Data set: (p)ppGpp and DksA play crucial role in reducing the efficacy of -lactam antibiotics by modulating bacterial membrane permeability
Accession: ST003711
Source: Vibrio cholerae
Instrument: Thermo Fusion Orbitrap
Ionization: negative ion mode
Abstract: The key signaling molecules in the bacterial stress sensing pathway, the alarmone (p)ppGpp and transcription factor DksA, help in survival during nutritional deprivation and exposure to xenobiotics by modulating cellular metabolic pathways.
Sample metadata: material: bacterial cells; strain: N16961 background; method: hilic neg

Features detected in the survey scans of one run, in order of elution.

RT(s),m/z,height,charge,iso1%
513,203.057,9.7e3,-,-
513,187.010,4.9e3,-,-
515,89.024,5.3e4,-,-
515,368.893,1.5e4,-,-
515,78.919,6.2e3,-,-
515,354.841,5.9e3,-,-
517,131.082,1.2e4,-,-
519,98.967,5.3e4,-,-
519,354.859,1.2e4,-,-
521,144.111,3.7e4,-,-
521,328.817,1.3e4,-,-
521,178.840,1.2e4,-,-
521,486.816,8.5e3,-,-
521,510.860,7.8e3,-,-
521,135.031,5.3e3,-,-
521,452.818,5.2e3,-,-
521,588.809,5.2e3,-,-
521,476.862,4.9e3,-,-
522,169.087,5.6e3,-,-
522,158.090,4.9e3,-,-
522,420.721,4.8e3,-,-
524,524.772,7.8e3,-,-
524,74.962,5.0e3,-,-
526,404.812,6.7e3,-,-
526,191.108,6.4e3,-,-
528,370.891,7.3e3,-,-
529,172.899,5.3e3,-,-
531,118.969,2.7e4,-,-
531,352.862,2.2e4,-,-
531,330.815,1.1e4,-,-
531,432.873,1.0e4,-,-
531,306.835,7.5e3,-,-
531,648.791,5.0e3,-,-
531,604.783,4.9e3,-,-
533,180.840,9.4e3,-,-
533,173.118,5.4e3,-,-
533,99.045,5.3e3,-,-
533,270.216,4.9e3,-,-
535,325.184,2.5e4,-,-
535,482.761,5.4e3,-,-
535,130.041,4.8e3,-,-
536,392.797,5.9e3,-,-
538,111.009,5.6e3,-,-
538,129.019,5.5e3,-,-
540,526.769,8.2e3,-,-
542,506.805,7.4e3,-,-
542,177.092,4.8e3,-,-
544,282.252,7.4e3,-,-
544,322.801,6.2e3,-,-
544,134.944,5.4e3,-,-
544,376.945,5.2e3,-,-
545,118.969,2.6e4,-,-
545,408.828,1.1e4,-,-
545,526.834,5.5e3,-,-
545,257.240,4.9e3,-,-
547,157.087,3.6e4,-,-
549,134.047,3.7e4,-,-
549,83.025,3.3e4,-,-
549,428.857,7.0e3,-,-
551,122.036,9.1e3,-,-
551,132.057,6.1e3,-,-
551,264.914,5.6e3,-,-
551,326.188,5.6e3,-,-
551,404.747,5.4e3,-,-
552,228.205,1.6e4,-,-
552,229.002,6.1e3,-,-
552,230.924,5.3e3,-,-
554,450.839,1.3e4,-,-
554,136.040,7.3e3,-,-
556,502.790,5.2e3,-,-
558,322.744,6.6e3,-,-
560,506.748,5.1e3,-,-
561,89.024,5.6e4,-,-
561,115.040,4.2e4,-,-
561,346.846,7.8e3,-,-
561,646.793,7.2e3,-,-
561,135.031,5.3e3,-,-
563,134.047,3.4e4,-,-
563,215.033,5.6e3,-,-
563,103.003,4.8e3,-,-
565,158.970,3.3e4,-,-
565,117.955,6.0e3,-,-
570,98.967,5.2e4,-,-
572,170.902,1.1e4,-,-
572,452.837,8.7e3,-,-
574,311.169,3.3e4,-,-
574,378.865,6.4e3,-,-
574,230.845,6.1e3,-,-
575,134.894,3.7e4,-,-
575,420.251,5.0e3,-,-
577,228.848,1.1e4,-,-
579,344.849,1.1e4,-,-
579,320.804,4.9e3,-,-
581,134.047,3.9e4,-,-
581,312.849,6.5e3,-,-
581,96.960,6.1e3,-,-
581,598.706,5.0e3,-,-
583,178.062,5.3e3,-,-
584,297.153,1.6e4,-,-
584,270.216,5.6e3,-,-
584,134.944,5.2e3,-,-
584,121.041,4.8e3,-,-
586,120.057,6.4e3,-,-
586,339.200,6.1e3,-,-
586,608.772,5.1e3,-,-
588,556.886,5.0e3,-,-
588,352.213,4.8e3,-,-
588,111.009,4.8e3,-,-
590,548.816,1.2e4,-,-
590,180.840,8.4e3,-,-
590,330.880,8.4e3,-,-
590,448.847,8.1e3,-,-
591,133.014,4.5e4,-,-
591,173.118,5.6e3,-,-
593,130.957,5.9e3,-,-
593,223.082,5.8e3,-,-
593,161.944,5.6e3,-,-
597,248.811,1.0e4,-,-
597,444.823,6.4e3,-,-
599,134.894,3.8e4,-,-
599,466.870,1.0e4,-,-
599,334.838,9.9e3,-,-
599,236.861,9.2e3,-,-
599,320.747,6.2e3,-,-
599,648.791,5.6e3,-,-
599,502.724,4.9e3,-,-
600,490.915,8.0e3,-,-
600,241.181,6.0e3,-,-
600,302.781,4.8e3,-,-
602,326.111,5.8e3,-,-
602,265.148,5.7e3,-,-
602,452.818,4.7e3,-,-
604,522.780,5.2e3,-,-
606,127.001,4.3e4,-,-
606,474.883,1.2e4,-,-
606,114.056,6.7e3,-,-
607,134.047,3.5e4,-,-
607,94.030,5.9e3,-,-
607,240.798,5.5e3,-,-
607,530.850,5.1e3,-,-
609,83.025,3.7e4,-,-
609,183.103,6.3e3,-,-
609,154.947,5.5e3,-,-
611,106.041,2.5e4,-,-
611,157.052,6.1e3,-,-
611,136.991,5.6e3,-,-
613,588.751,5.5e3,-,-
614,624.746,6.9e3,-,-
614,514.818,6.4e3,-,-
614,151.051,5.5e3,-,-
616,272.838,7.8e3,-,-
616,143.915,5.0e3,-,-
616,130.041,5.0e3,-,-
618,99.020,5.2e3,-,-
618,506.748,4.9e3,-,-
620,180.840,9.0e3,-,-
623,526.834,6.7e3,-,-
623,87.020,5.8e3,-,-
627,115.040,4.3e4,-,-
627,157.087,3.7e4,1,9
627,306.835,6.0e3,-,-
629,85.029,6.1e3,-,-
629,164.046,5.1e3,-,-
630,132.020,5.0e3,-,-
632,129.056,4.0e4,-,-
632,280.888,7.3e3,-,-
632,163.040,6.2e3,-,-
634,162.940,6.2e3,-,-
636,490.774,5.7e3,-,-
637,127.076,5.4e3,-,-
637,221.067,5.3e3,-,-
639,492.856,6.0e3,-,-
641,136.923,5.4e3,-,-
641,410.826,5.1e3,-,-
643,94.030,4.8e3,-,-
646,127.001,4.1e4,-,-
646,83.025,4.0e4,-,-
646,129.056,3.6e4,-,-
646,155.046,6.3e3,-,-
648,134.894,3.6e4,-,-
648,232.979,6.4e3,-,-
650,98.967,5.1e4,-,-
650,564.790,1.0e4,-,-
650,322.744,5.5e3,-,-
652,143.071,4.0e4,-,-
652,90.936,6.5e3,-,-
652,121.041,6.0e3,-,-
652,640.720,5.8e3,-,-
652,352.997,5.1e3,-,-
652,404.747,4.8e3,-,-
653,129.056,3.9e4,-,-
653,348.786,5.5e3,-,-
655,242.985,5.0e3,-,-
657,134.047,4.0e4,-,-
657,144.075,4.8e3,-,-
659,392.797,5.5e3,-,-
661,566.788,8.7e3,-,-
662,180.840,9.0e3,-,-
662,354.820,5.0e3,-,-
664,165.019,2.3e4,-,-
